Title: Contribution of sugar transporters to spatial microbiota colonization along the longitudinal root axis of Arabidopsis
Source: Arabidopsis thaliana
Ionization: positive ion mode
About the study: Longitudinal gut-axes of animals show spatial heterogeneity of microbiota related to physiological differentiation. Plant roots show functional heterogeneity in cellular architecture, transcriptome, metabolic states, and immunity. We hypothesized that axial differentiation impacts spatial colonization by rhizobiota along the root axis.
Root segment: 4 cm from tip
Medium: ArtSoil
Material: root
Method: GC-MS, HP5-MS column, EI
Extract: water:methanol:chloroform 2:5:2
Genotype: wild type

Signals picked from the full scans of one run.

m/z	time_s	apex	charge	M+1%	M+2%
225.037	1500	3.6e3	-	-	-
343.025	1500	4.2e3	-	-	-
217.088	1501	4.1e3	-	-	-
129.068	1502	5.4e3	-	-	-
255.010	1504	3.6e3	1	26	-
328.021	1506	3.4e3	-	-	-
343.023	1506	4.3e3	-	-	-
192.989	1507	4.7e3	-	-	-
331.055	1512	6.1e3	-	-	-
217.082	1514	3.7e3	-	-	-
328.019	1515	3.3e3	-	-	-
192.990	1517	4.5e3	1	21	-
217.083	1518	3.7e3	-	-	-
343.028	1518	3.5e3	-	-	-
328.020	1519	3.1e3	-	-	-
328.020	1521	3.1e3	-	-	-
192.993	1522	4.2e3	-	-	-
217.085	1522	3.9e3	-	-	-
192.988	1523	4.6e3	-	-	-
343.024	1525	4.0e3	-	-	-
207.154	1525	3.2e3	-	-	-
328.024	1529	3.1e3	-	-	-
328.020	1531	3.3e3	-	-	-
343.022	1531	4.0e3	-	-	-
192.990	1532	4.4e3	-	-	-
217.083	1532	3.5e3	-	-	-
255.011	1532	3.3e3	-	-	-
217.086	1533	3.2e3	-	-	-
118.996	1533	3.5e3	1	12	-
207.154	1534	3.1e3	-	-	-
192.991	1537	5.1e3	-	-	-
221.079	1537	5.5e3	-	-	-
431.076	1537	3.2e3	1	33	-
343.023	1538	4.5e3	-	-	-
217.086	1540	3.6e3	-	-	-
343.026	1540	3.7e3	-	-	-
255.011	1540	3.6e3	-	-	-
662.431	1542	3.9e3	-	-	-
316.192	1542	3.4e3	1	20	-
647.408	1542	7.2e3	1	48	12
328.024	1542	3.5e3	-	-	-
217.088	1544	3.5e3	-	-	-
192.990	1546	4.4e3	-	-	-
217.085	1548	3.1e3	-	-	-
192.992	1548	4.2e3	-	-	-
255.010	1550	3.4e3	-	-	-
192.992	1553	4.0e3	-	-	-
343.027	1553	3.6e3	-	-	-
217.085	1554	3.3e3	-	-	-
328.023	1555	3.2e3	-	-	-
192.989	1558	4.4e3	-	-	-
